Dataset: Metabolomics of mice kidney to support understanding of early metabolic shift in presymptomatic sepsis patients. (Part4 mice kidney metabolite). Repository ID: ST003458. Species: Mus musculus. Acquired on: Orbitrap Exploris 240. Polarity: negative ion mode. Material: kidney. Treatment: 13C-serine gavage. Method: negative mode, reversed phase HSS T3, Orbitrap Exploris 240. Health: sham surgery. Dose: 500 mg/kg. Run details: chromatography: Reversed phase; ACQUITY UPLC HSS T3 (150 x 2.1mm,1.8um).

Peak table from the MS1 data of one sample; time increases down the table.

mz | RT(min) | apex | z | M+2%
256.867 | 11.41 | 4.3e4 | - | -
304.915 | 11.43 | 6.7e4 | - | -
126.905 | 11.44 | 3.8e4 | - | -
611.718 | 11.44 | 3.8e4 | - | -
292.883 | 11.45 | 4.4e4 | - | -
754.740 | 11.46 | 4.0e4 | - | -
199.887 | 11.48 | 3.9e4 | - | -
223.901 | 11.50 | 1.0e5 | - | -
260.902 | 11.51 | 4.7e4 | - | -
186.853 | 11.52 | 4.0e4 | - | -
218.952 | 11.52 | 3.8e4 | - | -
425.170 | 11.53 | 3.8e4 | - | -
309.857 | 11.54 | 4.5e4 | - | -
330.899 | 11.56 | 3.8e4 | - | -
210.867 | 11.56 | 3.7e4 | - | -
598.854 | 11.57 | 4.3e4 | - | -
271.228 | 11.57 | 3.9e4 | - | -
176.949 | 11.58 | 3.8e4 | - | -
515.823 | 11.59 | 3.0e5 | - | -
660.710 | 11.59 | 2.1e5 | - | -
527.808 | 11.59 | 2.0e5 | - | -
219.951 | 11.59 | 1.4e5 | - | -
498.785 | 11.59 | 1.3e5 | - | -
561.864 | 11.59 | 1.1e5 | - | -
132.923 | 11.59 | 1.1e5 | - | -
106.944 | 11.59 | 1.1e5 | - | -
597.790 | 11.59 | 1.0e5 | - | -
406.862 | 11.59 | 1.0e5 | - | -
350.858 | 11.59 | 1.0e5 | - | -
262.858 | 11.59 | 8.7e4 | - | -
207.931 | 11.59 | 7.4e4 | - | -
280.869 | 11.59 | 7.3e4 | - | -
114.949 | 11.59 | 6.8e4 | - | -
87.925 | 11.59 | 5.9e4 | - | -
263.866 | 11.59 | 5.2e4 | - | -
102.942 | 11.59 | 5.0e4 | - | -
306.924 | 11.59 | 4.9e4 | - | -
124.891 | 11.59 | 4.9e4 | - | -
285.853 | 11.59 | 4.8e4 | - | -
89.941 | 11.59 | 4.8e4 | - | -
172.909 | 11.59 | 4.6e4 | - | -
552.794 | 11.59 | 4.3e4 | - | -
251.915 | 11.59 | 4.3e4 | - | -
202.929 | 11.59 | 4.0e4 | - | -
426.828 | 11.59 | 3.7e4 | - | -
500.784 | 11.61 | 2.9e5 | - | -
98.939 | 11.61 | 2.8e5 | - | -
130.937 | 11.61 | 2.7e5 | - | -
199.851 | 11.61 | 2.3e5 | - | -
241.914 | 11.61 | 2.2e5 | - | -
312.836 | 11.61 | 2.0e5 | - | -
201.867 | 11.61 | 1.9e5 | - | -
235.827 | 11.61 | 1.8e5 | - | -
102.932 | 11.61 | 1.7e5 | - | -
225.799 | 11.61 | 1.6e5 | - | -
229.862 | 11.61 | 1.5e5 | - | -
259.872 | 11.61 | 1.5e5 | - | -
83.931 | 11.61 | 1.3e5 | - | -
223.901 | 11.61 | 1.2e5 | - | -
297.864 | 11.61 | 1.1e5 | - | -
127.942 | 11.61 | 1.1e5 | - | -
227.796 | 11.61 | 1.1e5 | - | -
230.869 | 11.61 | 1.0e5 | - | -
222.841 | 11.61 | 1.0e5 | - | -
203.087 | 11.61 | 9.3e4 | - | -
142.929 | 11.61 | 9.2e4 | - | -
86.947 | 11.61 | 7.7e4 | - | -
197.924 | 11.61 | 7.7e4 | - | -
215.934 | 11.61 | 6.9e4 | - | -
203.074 | 11.61 | 6.5e4 | - | -
115.957 | 11.61 | 6.1e4 | - | -
99.962 | 11.61 | 6.1e4 | - | -
284.878 | 11.61 | 5.2e4 | - | -
164.836 | 11.61 | 5.1e4 | - | -
414.851 | 11.61 | 5.0e4 | - | -
482.811 | 11.61 | 5.0e4 | - | -
418.845 | 11.61 | 4.9e4 | - | -
342.825 | 11.61 | 4.7e4 | - | -
336.879 | 11.61 | 4.4e4 | - | -
306.908 | 11.61 | 4.3e4 | - | -
550.799 | 11.61 | 4.2e4 | - | -
437.813 | 11.61 | 3.8e4 | - | -
656.715 | 11.62 | 1.6e5 | - | -
175.962 | 11.62 | 9.3e4 | - | -
611.717 | 11.62 | 5.5e4 | - | -
223.951 | 11.62 | 5.2e4 | - | -
346.863 | 11.62 | 4.4e4 | - | -
451.808 | 11.64 | 3.7e4 | - | -
289.895 | 11.66 | 4.0e4 | - | -
223.901 | 11.67 | 1.2e5 | - | -
212.921 | 11.67 | 5.5e4 | - | -
339.233 | 11.67 | 4.4e4 | - | -
256.867 | 11.67 | 3.6e4 | - | -
582.881 | 11.68 | 4.6e4 | - | -
182.902 | 11.68 | 3.9e4 | - | -
678.797 | 11.69 | 4.0e4 | - | -
102.957 | 11.70 | 3.8e4 | - | -
84.991 | 11.72 | 4.2e4 | - | -
270.971 | 11.72 | 3.7e4 | - | -
250.884 | 11.73 | 4.1e4 | - | -
